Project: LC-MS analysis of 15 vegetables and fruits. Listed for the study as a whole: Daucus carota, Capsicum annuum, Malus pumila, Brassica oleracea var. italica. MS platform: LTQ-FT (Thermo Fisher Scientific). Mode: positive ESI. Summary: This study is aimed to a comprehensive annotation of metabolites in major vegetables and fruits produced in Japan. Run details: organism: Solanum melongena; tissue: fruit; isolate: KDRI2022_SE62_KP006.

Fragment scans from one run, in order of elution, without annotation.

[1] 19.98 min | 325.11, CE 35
- strong: 268.13, 269.14
- weak: 288.85, 212.01

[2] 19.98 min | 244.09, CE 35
- strong: 111.82
- weak: 226.08

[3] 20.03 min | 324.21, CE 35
- strong: 268.13
- weak: 212.01

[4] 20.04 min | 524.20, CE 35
- strong: 181.97
- weak: 164.98, 506.48

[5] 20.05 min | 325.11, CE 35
- strong: 268.14, 269.14
- weak: 288.80, 212.11

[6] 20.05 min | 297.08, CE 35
- strong: 280.98
- weak: 279.01

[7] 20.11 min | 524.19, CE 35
- strong: 182.02
- weak: 164.91, 424.47, 257.50

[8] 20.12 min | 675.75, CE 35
- strong: 465.87, 585.10, 576.68, 643.40, 448.17, 508.73, 636.77, 321.95, 451.91, 474.82, 540.63, 492.95

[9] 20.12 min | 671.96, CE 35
- strong: 645.14, 653.55, 580.93, 609.45, 527.06, 542.20, 625.67, 518.11

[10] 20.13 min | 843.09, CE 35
- strong: 661.97, 668.16, 668.84, 583.69, 751.03, 690.67

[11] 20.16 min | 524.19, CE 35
- strong: 182.04
- weak: 165.00, 506.63, 505.85, 361.27, 391.90

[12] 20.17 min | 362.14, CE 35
- strong: 182.02
- weak: 344.14, 164.87, 316.42, 295.06, 353.21, 301.93, 352.42

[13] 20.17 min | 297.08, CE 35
- strong: 280.99
- weak: 279.11

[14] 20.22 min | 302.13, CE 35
- strong: 139.93, 121.91
- weak: 284.09

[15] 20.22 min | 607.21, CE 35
- strong: 474.77, 284.84, 570.98, 322.83, 454.89, 325.10, 588.89, 418.86, 449.17, 457.23, 404.96
- weak: 435.54, 271.72, 553.09, 355.26, 342.23, 343.14, 415.12, 394.86, 476.26, 590.12, 371.22, 426.02, 302.04, 439.14, 417.01

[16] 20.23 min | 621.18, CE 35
- strong: 481.67, 603.06, 554.84, 255.06, 472.98, 435.18
- weak: 471.03, 310.64, 549.24, 551.42, 319.74, 425.12, 528.55, 400.59, 323.11, 580.87, 453.79, 458.81, 504.31, 556.94, 585.23, 604.15, 424.47, 530.98, 407.39, 430.90, 547.75, 555.49

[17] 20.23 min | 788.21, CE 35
- strong: 622.03, 322.69, 300.08
- weak: 255.03, 298.83, 636.14, 280.94, 324.93, 603.79, 245.04, 452.76, 272.73, 284.77, 279.20, 456.94, 287.06, 471.07, 432.19, 264.02, 769.95

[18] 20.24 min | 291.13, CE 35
- strong: 174.99
- weak: 231.03

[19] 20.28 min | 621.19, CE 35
- strong: 603.12, 554.53, 481.61
- weak: 299.24, 601.92, 547.79, 435.04, 400.46, 458.79, 539.57, 556.14, 470.07, 597.23, 416.28, 474.02, 356.97, 439.04, 378.07, 489.34, 549.16, 430.99, 437.37, 341.32, 392.58, 604.53, 528.10, 372.46, 502.61, 309.04, 322.76, 452.81, 246.83, 204.02, 366.00, 464.93, 504.24

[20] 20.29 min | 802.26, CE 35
- strong: 636.14, 322.73, 255.03
- weak: 617.86, 298.95, 280.95, 504.03, 304.85, 278.09, 471.01, 428.10, 296.11, 247.01, 618.50, 452.92, 314.20, 268.89

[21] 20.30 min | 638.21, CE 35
- strong: 620.87, 620.07, 322.84
- weak: 298.92, 470.44, 602.65, 454.49, 488.61, 280.91, 430.79, 254.95, 418.73

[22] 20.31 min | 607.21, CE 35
- strong: 589.47, 456.97, 342.32, 474.62, 284.56, 263.14, 325.09
- weak: 359.20, 426.13, 347.02, 553.33, 409.11, 361.13, 461.36, 312.53, 363.12, 575.24, 416.93, 509.21, 248.02, 180.92, 390.30, 323.09, 293.04, 304.88, 309.29, 219.09, 245.01, 311.32, 211.05, 205.08, 484.43, 227.01, 384.95, 442.99, 399.27

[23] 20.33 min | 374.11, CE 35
- strong: 182.02
- weak: 165.01, 356.13, 136.01

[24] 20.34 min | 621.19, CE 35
- strong: 603.34
- weak: 429.06, 602.72, 408.84, 547.89, 367.21, 592.63, 470.92, 492.69, 540.23, 585.34, 473.57, 504.52, 529.22, 410.65, 567.38, 298.83, 457.90, 576.76, 436.48, 600.31, 496.75, 453.83, 456.35, 575.20, 482.25, 385.50, 576.07, 499.08, 332.17

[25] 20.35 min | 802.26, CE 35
- strong: 636.13, 322.91, 280.99, 618.33
- weak: 322.27, 255.02, 298.94, 245.13, 452.71, 320.92, 471.05, 504.29, 272.54, 260.02, 304.66, 540.57, 278.27

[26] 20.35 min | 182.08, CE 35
- strong: 164.92, 136.01

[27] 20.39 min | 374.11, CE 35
- strong: 181.96
- weak: 164.88, 135.98

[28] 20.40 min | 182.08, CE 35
- strong: 164.93, 135.99

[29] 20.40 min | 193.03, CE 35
- strong: 174.93
- weak: 146.86, 156.85

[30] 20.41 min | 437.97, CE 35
- strong: 393.94
- weak: 420.06

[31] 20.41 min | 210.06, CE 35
- strong: 192.83
- weak: 174.90

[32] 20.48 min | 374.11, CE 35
- strong: 181.96
- weak: 165.00, 135.94

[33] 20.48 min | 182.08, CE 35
- strong: 164.91, 135.95

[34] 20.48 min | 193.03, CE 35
- strong: 174.92, 146.92
- weak: 156.85, 164.88

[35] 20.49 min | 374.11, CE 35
- strong: 183.02, 181.97
- weak: 357.12, 165.99, 262.13, 146.99, 362.45, 366.22, 368.80, 128.98, 136.92, 358.14

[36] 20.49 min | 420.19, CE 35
- strong: 182.00
- weak: 165.03, 136.03, 147.04

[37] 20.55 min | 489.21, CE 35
- strong: 308.02, 290.05
- weak: 471.34, 470.69, 272.00, 145.95

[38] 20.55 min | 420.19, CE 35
- strong: 182.01
- weak: 164.98, 135.93

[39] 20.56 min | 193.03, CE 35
- strong: 174.86, 146.84, 156.78
- weak: 164.87, 175.99

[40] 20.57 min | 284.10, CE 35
- strong: 151.93
